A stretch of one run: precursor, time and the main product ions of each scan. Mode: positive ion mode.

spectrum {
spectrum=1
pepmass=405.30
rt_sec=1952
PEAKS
85.0840 / 252
99.0843 / 246
113.0721 / 272
127.0944 / 329
141.1518 / 313
149.0462 / 224
247.0917 / 466
261.2249 / 372
265.1896 / 207
275.1565 / 394
279.1648 / 228
289.1491 / 249
307.1785 / 161
347.2816 / 127
348.2010 / 155
349.1968 / 635
387.2950 / 999
388.2053 / 129
}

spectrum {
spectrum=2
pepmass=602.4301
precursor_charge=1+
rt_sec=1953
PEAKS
314.3136 / 61
339.3334 / 43
340.3264 / 53
490.2397 / 60
515.3669 / 999
526.4775 / 54
529.4827 / 59
539.3439 / 70
543.3201 / 101
546.2792 / 102
566.6547 / 47
583.3625 / 107
584.5151 / 389
585.4223 / 301
593.6794 / 232
}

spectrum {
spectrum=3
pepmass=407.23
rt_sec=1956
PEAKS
123.1527 / 82
137.0351 / 55
151.1607 / 43
165.1733 / 61
182.9440 / 429
277.1591 / 55
295.0034 / 999
349.3142 / 60
351.2786 / 58
371.4083 / 60
389.3340 / 502
}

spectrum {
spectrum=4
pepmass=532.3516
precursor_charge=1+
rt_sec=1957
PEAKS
292.2021 / 51
293.2048 / 66
307.1079 / 43
308.1104 / 48
363.1618 / 150
364.1681 / 299
419.1949 / 362
420.1984 / 999
475.2492 / 62
476.2587 / 320
513.4258 / 45
}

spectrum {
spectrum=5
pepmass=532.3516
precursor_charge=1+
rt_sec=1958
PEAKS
419.3732 / 42
420.3423 / 85
475.2768 / 206
476.2893 / 999
514.4218 / 222
515.3900 / 152
}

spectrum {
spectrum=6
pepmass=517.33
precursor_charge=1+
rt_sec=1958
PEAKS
227.1997 / 87
292.0801 / 62
293.0822 / 41
331.1443 / 87
347.1394 / 94
348.1425 / 321
349.1450 / 348
387.2064 / 284
403.2013 / 80
404.2047 / 546
405.2080 / 999
443.2680 / 101
460.2668 / 42
461.2718 / 184
}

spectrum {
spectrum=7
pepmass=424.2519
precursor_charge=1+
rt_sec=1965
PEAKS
364.3889 / 84
368.3102 / 66
369.3340 / 42
388.3923 / 42
406.3956 / 999
407.3418 / 267
409.4811 / 77
}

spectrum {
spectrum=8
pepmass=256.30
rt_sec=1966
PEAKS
97.0953 / 43
137.1734 / 33
143.0760 / 31
157.2039 / 21
165.1644 / 26
179.1854 / 21
196.1218 / 31
203.1449 / 202
221.1613 / 410
238.2196 / 107
239.1594 / 508
256.2997 / 999
}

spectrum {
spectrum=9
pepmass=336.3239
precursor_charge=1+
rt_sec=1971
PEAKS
95.0849 / 143
97.1005 / 98
109.1007 / 129
111.1163 / 74
114.0909 / 64
121.1005 / 64
123.1163 / 104
128.1066 / 56
135.1164 / 88
137.1319 / 70
142.1222 / 60
149.1319 / 68
151.1475 / 51
156.1378 / 53
161.1319 / 50
301.2878 / 413
319.2981 / 710
336.3250 / 999
}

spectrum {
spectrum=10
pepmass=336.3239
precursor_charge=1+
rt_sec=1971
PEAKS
212.2611 / 43
226.2620 / 49
254.2952 / 43
301.3207 / 356
318.3904 / 44
319.3597 / 999
}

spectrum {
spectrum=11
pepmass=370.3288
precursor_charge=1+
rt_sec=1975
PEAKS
310.3306 / 104
323.3674 / 58
324.3723 / 57
328.2558 / 68
334.3525 / 220
340.4224 / 47
352.3721 / 999
353.3463 / 116
}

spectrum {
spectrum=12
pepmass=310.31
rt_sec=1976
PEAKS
81.1032 / 44
109.1051 / 63
110.1384 / 50
125.1490 / 95
139.1596 / 45
142.1711 / 122
198.1360 / 640
212.1930 / 651
226.2086 / 924
236.2284 / 43
240.2719 / 999
252.2501 / 45
254.2546 / 858
268.2850 / 303
275.2726 / 365
292.2731 / 453
293.2484 / 673
}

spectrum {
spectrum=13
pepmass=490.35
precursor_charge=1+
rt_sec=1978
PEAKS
151.1208 / 43
329.1830 / 62
434.3620 / 42
455.3076 / 82
472.5399 / 234
473.3347 / 999
}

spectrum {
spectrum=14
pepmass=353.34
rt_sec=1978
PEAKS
95.0849 / 153
97.1005 / 201
109.1005 / 374
111.1162 / 194
121.1006 / 77
123.1162 / 225
125.0955 / 128
125.1317 / 78
135.1163 / 78
137.1319 / 137
149.1318 / 269
151.1474 / 180
163.1477 / 66
167.1426 / 60
191.1787 / 122
317.3185 / 96
335.3302 / 128
353.3374 / 999
}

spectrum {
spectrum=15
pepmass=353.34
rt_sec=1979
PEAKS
95.1245 / 68
97.1194 / 100
111.0986 / 123
123.1354 / 135
137.1700 / 64
149.1487 / 193
151.1409 / 111
165.1706 / 64
167.1790 / 76
177.1848 / 58
191.2166 / 334
193.2284 / 69
233.2187 / 77
295.1554 / 62
297.2874 / 71
317.3658 / 417
335.3397 / 999
336.3922 / 228
}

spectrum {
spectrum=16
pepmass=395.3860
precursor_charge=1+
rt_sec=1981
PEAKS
95.0849 / 473
97.1005 / 603
109.1007 / 999
111.1163 / 719
123.1164 / 827
125.1319 / 288
127.1112 / 207
135.1163 / 149
137.1320 / 520
149.1320 / 301
151.1476 / 866
165.1631 / 341
177.1636 / 137
179.1790 / 138
191.1786 / 318
193.1948 / 150
377.3768 / 168
395.3839 / 352
}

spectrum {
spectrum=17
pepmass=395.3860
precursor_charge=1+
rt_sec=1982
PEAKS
95.1046 / 73
109.1087 / 131
123.1076 / 131
125.1442 / 66
137.1233 / 100
151.1737 / 288
179.2160 / 75
191.1458 / 90
235.2663 / 51
275.3445 / 47
339.3221 / 61
351.3957 / 113
354.3926 / 184
377.3910 / 999
378.4315 / 93
}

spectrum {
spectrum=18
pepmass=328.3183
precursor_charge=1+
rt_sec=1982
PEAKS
280.2987 / 74
284.3296 / 34
285.2967 / 43
298.3091 / 831
310.3093 / 36
311.2931 / 149
328.3196 / 999
}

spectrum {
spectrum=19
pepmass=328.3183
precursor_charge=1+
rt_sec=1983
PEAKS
252.9055 / 47
298.2846 / 957
310.3176 / 264
311.2884 / 999
}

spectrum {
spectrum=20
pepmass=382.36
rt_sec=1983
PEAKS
116.0700 / 43
323.3295 / 180
354.3716 / 999
364.3511 / 66
}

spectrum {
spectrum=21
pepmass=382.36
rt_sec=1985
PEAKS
354.3894 / 999
364.3847 / 299
}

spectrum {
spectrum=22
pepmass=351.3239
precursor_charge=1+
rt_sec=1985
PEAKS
95.0848 / 623
97.1005 / 382
109.1005 / 766
111.1163 / 323
113.0591 / 316
123.1162 / 830
137.1319 / 999
141.0904 / 304
151.1474 / 470
165.1268 / 279
165.1630 / 302
179.1426 / 251
179.1788 / 282
183.1372 / 700
207.1737 / 298
249.2206 / 229
333.3136 / 677
351.3213 / 792
}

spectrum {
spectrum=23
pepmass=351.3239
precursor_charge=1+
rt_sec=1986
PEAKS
123.0656 / 79
137.1045 / 79
151.1985 / 68
165.1331 / 97
183.0921 / 81
197.1295 / 68
207.1545 / 132
221.1895 / 79
225.1096 / 85
239.1334 / 96
249.2537 / 80
253.1437 / 94
267.2055 / 148
281.2350 / 81
295.2301 / 68
305.2963 / 124
315.3136 / 134
333.2896 / 999
}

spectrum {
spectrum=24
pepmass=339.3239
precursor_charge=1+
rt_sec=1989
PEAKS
95.0848 / 999
97.1004 / 540
107.0850 / 152
109.1005 / 898
111.1162 / 322
113.0954 / 174
121.1006 / 442
123.1163 / 529
135.1164 / 447
137.1317 / 255
149.1316 / 263
151.1480 / 172
163.1475 / 190
256.2624 / 364
257.2659 / 244
283.1682 / 151
303.3029 / 274
321.3137 / 280
}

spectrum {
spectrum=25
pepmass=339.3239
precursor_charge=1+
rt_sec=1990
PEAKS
171.2159 / 44
265.3097 / 40
283.2351 / 97
303.3235 / 297
321.3629 / 999
}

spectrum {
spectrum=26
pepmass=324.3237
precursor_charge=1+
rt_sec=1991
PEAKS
93.0691 / 15
95.0848 / 69
97.0641 / 19
97.1005 / 55
107.0848 / 19
109.1005 / 56
111.1160 / 32
121.1005 / 33
123.1161 / 32
135.0798 / 17
135.1163 / 34
149.1316 / 23
163.1474 / 15
282.3142 / 47
283.3170 / 20
289.2873 / 20
307.2979 / 151
324.3244 / 999
}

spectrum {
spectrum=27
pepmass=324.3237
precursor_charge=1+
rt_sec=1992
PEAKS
69.0960 / 97
111.1443 / 60
135.1700 / 71
137.1477 / 96
149.1351 / 63
153.1548 / 51
181.2087 / 55
241.2780 / 49
255.2411 / 42
257.2551 / 123
267.2915 / 54
280.1705 / 90
289.3173 / 409
290.2869 / 66
293.1961 / 63
307.2774 / 999
308.3573 / 75
}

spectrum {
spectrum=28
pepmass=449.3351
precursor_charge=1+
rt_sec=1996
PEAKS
109.0533 / 71
123.1637 / 72
151.0969 / 64
165.2091 / 44
375.2982 / 48
389.3105 / 74
391.3240 / 90
393.2782 / 75
403.4223 / 57
413.3934 / 84
421.4117 / 54
431.3689 / 999
432.3682 / 68
}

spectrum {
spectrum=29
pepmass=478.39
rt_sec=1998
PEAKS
300.3624 / 137
391.3400 / 80
419.4253 / 45
423.3233 / 46
442.5233 / 63
459.7486 / 106
460.4404 / 659
461.3342 / 999
}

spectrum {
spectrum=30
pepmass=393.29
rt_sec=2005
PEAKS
109.0804 / 154
114.1071 / 144
123.1540 / 134
149.0130 / 527
149.9747 / 512
151.0663 / 407
167.0563 / 79
168.0054 / 133
169.0730 / 87
263.2199 / 94
279.0680 / 162
280.1238 / 450
281.1360 / 688
335.3432 / 631
337.3230 / 129
351.3486 / 109
375.3764 / 999
376.2986 / 822
}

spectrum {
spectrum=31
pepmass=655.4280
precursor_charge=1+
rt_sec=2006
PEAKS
309.3528 / 54
337.3244 / 41
341.3737 / 56
367.3318 / 49
371.3560 / 46
529.2451 / 87
543.4052 / 54
581.5474 / 73
595.5939 / 105
597.6226 / 170
599.4145 / 118
619.9822 / 48
637.5785 / 204
638.3830 / 999
647.1923 / 41
}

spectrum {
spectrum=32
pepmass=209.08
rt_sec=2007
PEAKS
139.1347 / 56
149.0307 / 794
167.0359 / 481
191.0297 / 999
}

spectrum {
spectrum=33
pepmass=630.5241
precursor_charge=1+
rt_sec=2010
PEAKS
341.3045 / 41
431.3816 / 72
432.3687 / 57
475.4260 / 68
476.4043 / 89
517.4510 / 328
518.4307 / 999
519.4304 / 73
544.4680 / 56
}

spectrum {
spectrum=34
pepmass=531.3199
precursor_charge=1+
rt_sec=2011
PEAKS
213.0302 / 61
292.2006 / 165
307.1078 / 100
363.1641 / 370
419.1960 / 999
475.2577 / 224
512.4185 / 52
}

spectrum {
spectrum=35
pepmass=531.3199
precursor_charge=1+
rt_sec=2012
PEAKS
419.2191 / 84
475.2250 / 999
513.4175 / 46
}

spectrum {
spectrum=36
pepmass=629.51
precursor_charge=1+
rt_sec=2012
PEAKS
341.3033 / 43
363.2724 / 48
431.3348 / 538
461.3325 / 75
475.3974 / 179
487.3968 / 70
517.3950 / 999
543.4590 / 232
614.4969 / 48
}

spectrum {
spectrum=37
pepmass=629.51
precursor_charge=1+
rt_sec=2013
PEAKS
341.3450 / 99
431.3552 / 175
461.3455 / 49
475.4283 / 41
487.4145 / 70
517.4376 / 999
518.4254 / 86
543.4261 / 149
}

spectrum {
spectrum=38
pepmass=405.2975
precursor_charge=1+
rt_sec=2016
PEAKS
85.1216 / 147
99.0427 / 255
127.1033 / 158
141.1017 / 209
149.0367 / 358
247.1144 / 565
261.0714 / 287
265.1812 / 88
275.1119 / 331
279.2590 / 143
289.1471 / 394
293.3089 / 131
307.2952 / 134
321.2622 / 92
335.4126 / 98
349.3560 / 160
387.3310 / 999
388.3109 / 114
}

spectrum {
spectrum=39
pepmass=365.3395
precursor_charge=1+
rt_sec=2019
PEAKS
95.0848 / 679
97.1005 / 371
109.1006 / 961
111.1161 / 361
113.0591 / 875
121.1004 / 226
123.0798 / 317
123.1163 / 999
127.0748 / 254
137.0956 / 406
137.1320 / 661
151.1109 / 253
151.1474 / 633
155.1060 / 377
165.1632 / 266
179.1425 / 259
347.3289 / 308
365.3427 / 719
}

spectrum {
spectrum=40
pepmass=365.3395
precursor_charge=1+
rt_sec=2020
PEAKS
123.0198 / 97
137.1404 / 76
179.1495 / 97
183.1242 / 86
197.1192 / 106
207.2185 / 85
211.2278 / 122
225.2213 / 137
239.1988 / 162
253.1209 / 124
267.2627 / 175
281.2789 / 176
291.3340 / 119
295.2488 / 117
309.3055 / 133
319.3089 / 202
329.3278 / 152
347.2872 / 999
}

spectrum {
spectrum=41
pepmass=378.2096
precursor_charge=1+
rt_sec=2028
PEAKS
95.0494 / 316
95.0848 / 474
99.0431 / 487
103.1403 / 363
105.9165 / 372
109.1005 / 999
123.1170 / 401
135.0837 / 340
168.0427 / 398
200.9541 / 307
215.8413 / 340
219.0042 / 368
277.2722 / 335
316.3783 / 308
337.7142 / 342
360.3237 / 708
378.2065 / 486
}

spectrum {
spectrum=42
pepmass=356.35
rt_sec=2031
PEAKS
95.0848 / 40
184.2054 / 99
212.2362 / 110
270.3137 / 76
284.3290 / 54
295.2975 / 54
296.3291 / 83
300.3213 / 42
310.3450 / 269
314.3408 / 232
326.3402 / 65
328.3562 / 145
338.3401 / 999
339.3243 / 176
}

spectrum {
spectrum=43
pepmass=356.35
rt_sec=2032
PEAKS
212.2524 / 43
296.3315 / 96
300.2983 / 89
311.2400 / 44
326.3448 / 53
338.3503 / 999
339.2955 / 430
}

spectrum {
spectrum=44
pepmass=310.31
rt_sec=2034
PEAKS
72.0940 / 123
97.1317 / 131
125.1401 / 62
156.1653 / 112
170.1989 / 221
193.1418 / 41
198.2102 / 463
212.1736 / 627
226.1989 / 863
240.2344 / 920
252.2120 / 55
254.2271 / 999
268.2522 / 180
283.2786 / 51
292.3078 / 309
293.3289 / 228
}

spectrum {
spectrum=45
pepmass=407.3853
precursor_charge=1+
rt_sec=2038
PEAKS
95.0849 / 442
97.1006 / 239
99.0799 / 97
107.0847 / 91
109.1006 / 780
111.1163 / 262
121.1007 / 118
123.1163 / 999
135.1164 / 114
136.9722 / 134
137.1319 / 383
149.1318 / 152
151.1476 / 282
163.1477 / 110
165.1634 / 187
191.1786 / 88
349.3445 / 123
365.3766 / 140
}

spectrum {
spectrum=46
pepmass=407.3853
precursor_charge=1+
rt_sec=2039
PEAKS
95.0988 / 59
109.1127 / 111
123.0900 / 190
137.0650 / 80
151.1515 / 109
165.1653 / 82
183.0196 / 41
295.1183 / 240
349.2969 / 141
351.3424 / 78
365.2969 / 42
371.4409 / 120
389.3726 / 999
390.4614 / 44
}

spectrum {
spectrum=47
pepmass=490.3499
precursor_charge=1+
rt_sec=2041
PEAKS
151.0960 / 59
329.1622 / 103
434.4247 / 40
455.3186 / 150
472.4949 / 349
473.3493 / 999
}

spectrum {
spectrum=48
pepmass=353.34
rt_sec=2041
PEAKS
95.0848 / 198
97.1005 / 226
109.1006 / 509
111.1162 / 260
121.1005 / 102
123.1162 / 290
125.0955 / 200
125.1320 / 121
135.1163 / 90
137.1319 / 162
149.1319 / 436
151.1475 / 205
167.1422 / 97
191.1785 / 204
277.2875 / 87
317.3189 / 137
335.3296 / 190
353.3362 / 999
}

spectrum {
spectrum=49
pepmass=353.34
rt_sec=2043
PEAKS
95.1280 / 92
97.0991 / 100
109.1312 / 158
111.1120 / 85
123.0950 / 162
125.1069 / 120
163.2098 / 68
167.1462 / 80
177.2232 / 89
191.2116 / 296
193.1928 / 69
233.2683 / 74
277.2500 / 56
297.3013 / 49
317.3237 / 444
335.3957 / 999
336.4114 / 395
}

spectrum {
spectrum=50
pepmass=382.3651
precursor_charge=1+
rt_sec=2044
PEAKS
116.0699 / 41
282.3142 / 96
322.3451 / 87
323.3293 / 305
354.3715 / 999
364.3488 / 57
382.3684 / 366
}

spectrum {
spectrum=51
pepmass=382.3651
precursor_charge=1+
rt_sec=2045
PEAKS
322.3701 / 41
323.3406 / 57
324.3242 / 44
354.3871 / 999
364.3355 / 348
}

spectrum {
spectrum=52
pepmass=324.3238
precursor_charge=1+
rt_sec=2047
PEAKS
81.1154 / 65
86.0464 / 71
97.1244 / 93
109.0753 / 69
111.1495 / 86
135.1669 / 99
137.1508 / 91
139.1383 / 57
170.2000 / 61
184.2354 / 77
212.2594 / 168
226.1460 / 170
254.2216 / 192
279.1521 / 999
282.2833 / 515
289.2932 / 665
306.2855 / 322
307.3259 / 912
}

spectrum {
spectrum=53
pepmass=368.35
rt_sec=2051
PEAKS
112.0750 / 84
282.3142 / 130
298.3088 / 274
310.3087 / 99
323.3293 / 92
326.3402 / 93
340.3558 / 92
350.3398 / 854
368.3531 / 999
}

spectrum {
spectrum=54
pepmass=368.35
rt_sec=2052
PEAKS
298.3674 / 96
310.3605 / 55
340.3780 / 176
350.3630 / 999
}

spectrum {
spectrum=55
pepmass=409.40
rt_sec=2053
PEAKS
109.1053 / 88
111.1111 / 65
123.1133 / 218
137.0965 / 92
151.1702 / 101
153.1652 / 55
165.1320 / 91
179.2038 / 56
191.1542 / 45
193.2161 / 102
207.2636 / 57
267.1062 / 55
349.3242 / 67
351.3848 / 57
353.3051 / 240
373.4168 / 203
391.3536 / 999
392.3835 / 122
}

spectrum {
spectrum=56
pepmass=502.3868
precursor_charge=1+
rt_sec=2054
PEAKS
391.2182 / 73
447.2729 / 999
485.5583 / 146
486.4094 / 602
}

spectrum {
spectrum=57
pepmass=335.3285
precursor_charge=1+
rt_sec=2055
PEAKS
95.0849 / 94
97.1005 / 107
107.0850 / 72
109.1005 / 217
111.1162 / 124
121.1007 / 87
123.1162 / 210
125.0955 / 111
137.1320 / 101
139.1110 / 60
149.1317 / 124
151.1473 / 64
165.1634 / 52
167.1424 / 127
177.1625 / 53
191.1783 / 109
317.3200 / 92
335.3331 / 999
}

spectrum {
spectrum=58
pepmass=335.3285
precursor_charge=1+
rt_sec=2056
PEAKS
83.0913 / 59
85.0828 / 42
107.1189 / 50
109.0838 / 125
123.0925 / 179
125.1531 / 130
151.1787 / 110
163.1954 / 63
165.2166 / 95
177.2218 / 120
205.1560 / 68
209.2387 / 89
223.2304 / 41
233.2932 / 87
277.2680 / 84
317.3273 / 999
}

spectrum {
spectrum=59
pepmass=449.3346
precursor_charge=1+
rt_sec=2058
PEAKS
123.0871 / 84
151.1408 / 74
165.2079 / 42
389.4094 / 80
391.3393 / 72
393.3327 / 51
403.4242 / 46
413.4029 / 93
431.3787 / 999
432.3976 / 70
}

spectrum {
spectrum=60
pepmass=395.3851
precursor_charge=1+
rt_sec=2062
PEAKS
95.0848 / 554
97.1004 / 475
107.0852 / 110
109.1005 / 999
111.1162 / 445
121.1004 / 173
123.1162 / 806
125.1318 / 110
127.1111 / 122
135.1164 / 209
137.1318 / 448
149.1315 / 229
151.1473 / 484
163.1474 / 114
165.1630 / 200
169.1576 / 80
177.1630 / 124
191.1786 / 164
}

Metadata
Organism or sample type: Homo sapiens
Mass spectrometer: LTQ Orbitrap Velos
Sample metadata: material: primary human microvascular endothelial cells; treatment: mock infection; time: 0 h; method: lipidomics, positive mode, HSS T3 column, LTQ Orbitrap Velos; extract: MPLEx chloroform phase (lipids)
Project: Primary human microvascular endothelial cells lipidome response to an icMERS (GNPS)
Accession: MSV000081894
